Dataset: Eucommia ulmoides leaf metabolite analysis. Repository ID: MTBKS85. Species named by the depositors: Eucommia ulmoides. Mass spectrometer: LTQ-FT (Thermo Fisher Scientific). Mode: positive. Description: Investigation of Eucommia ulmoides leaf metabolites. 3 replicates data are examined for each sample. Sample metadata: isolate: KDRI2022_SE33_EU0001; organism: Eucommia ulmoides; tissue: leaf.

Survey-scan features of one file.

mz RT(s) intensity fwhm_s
499.133 1735 1.7e4 17
356.134 1735 1.5e4 14
579.150 1735 1.4e4 15
729.276 1735 1.2e4 34
477.151 1738 4.3e4 20
455.249 1738 2.1e4 15
236.184 1738 1.3e4 27
543.242 1740 5.0e4 9
782.324 1740 2.4e4 20
552.208 1740 1.9e4 13
557.163 1742 2.0e4 15
347.165 1744 1.3e4 15
481.098 1746 6.7e4 11
342.212 1746 5.4e4 13
309.998 1746 3.6e4 18
799.341 1746 3.5e4 13
347.159 1746 2.3e4 13
503.080 1746 2.1e4 11
329.157 1746 1.7e4 9
342.204 1746 1.3e4 13
359.076 1748 1.9e4 7
1037.241 1748 1.5e4 9
598.140 1753 4.4e4 16
619.118 1753 4.2e4 14
619.102 1753 3.8e4 12
1215.265 1753 3.6e4 10
616.119 1753 3.4e4 10
1193.284 1753 3.2e4 10
298.570 1753 1.4e4 12
423.126 1755 3.4e4 10
359.076 1755 2.4e4 10
619.141 1755 2.2e4 12
379.039 1755 2.2e4 27
308.002 1758 2.6e4 10
815.399 1758 1.4e4 12
408.704 1760 5.0e4 7
408.191 1760 1.8e4 12
1029.246 1763 7.3e4 15
1155.278 1763 2.8e4 15
867.215 1763 2.1e4 62
1046.273 1763 1.4e4 14
829.351 1763 1.2e4 12
633.143 1765 2.5e4 10
741.183 1765 1.7e4 18
751.209 1765 1.7e4 12
311.995 1765 1.7e4 40
611.136 1765 1.3e4 10
829.196 1767 6.0e4 13
827.189 1767 3.6e4 12
454.611 1767 2.6e4 13
488.213 1767 2.1e4 10
559.273 1767 2.0e4 12
537.291 1767 1.7e4 12
829.224 1770 6.4e4 16
571.145 1770 5.2e4 13
846.251 1770 3.4e4 16
846.219 1770 3.2e4 13
851.174 1770 2.7e4 13
851.205 1770 2.6e4 13
467.119 1773 1.8e4 10
308.001 1778 4.1e4 21
469.264 1778 3.3e4 14
486.291 1778 2.5e4 16
491.247 1778 2.5e4 11
432.185 1778 1.5e4 6
640.318 1780 4.4e4 16
645.273 1780 3.8e4 14
623.291 1780 1.2e4 29
443.190 1782 2.0e4 6
782.324 1782 1.8e4 23
610.275 1782 1.4e4 79
611.288 1782 1.3e4 62
432.187 1784 6.4e4 9
380.032 1784 5.5e4 20
437.142 1784 4.9e4 9
591.205 1784 3.1e4 10
586.250 1784 2.9e4 9
551.212 1784 2.1e4 10
787.279 1784 1.5e4 25
474.147 1786 4.0e4 11
465.173 1786 1.9e4 11
418.171 1786 1.2e4 18
729.241 1788 4.2e4 14
931.300 1788 3.7e4 14
729.263 1788 3.2e4 16
926.309 1788 2.9e4 14
616.261 1788 2.0e4 14
621.216 1788 1.8e4 14
423.126 1788 1.7e4 13
811.404 1788 1.3e4 24
829.352 1788 1.3e4 15
444.195 1788 1.3e4 11
931.266 1791 2.9e4 14
271.188 1791 2.9e4 35
379.039 1791 2.7e4 27
926.345 1791 2.4e4 16
729.295 1791 1.2e4 14
810.400 1795 2.6e4 137
535.145 1795 2.5e4 18
235.181 1798 7.4e4 9
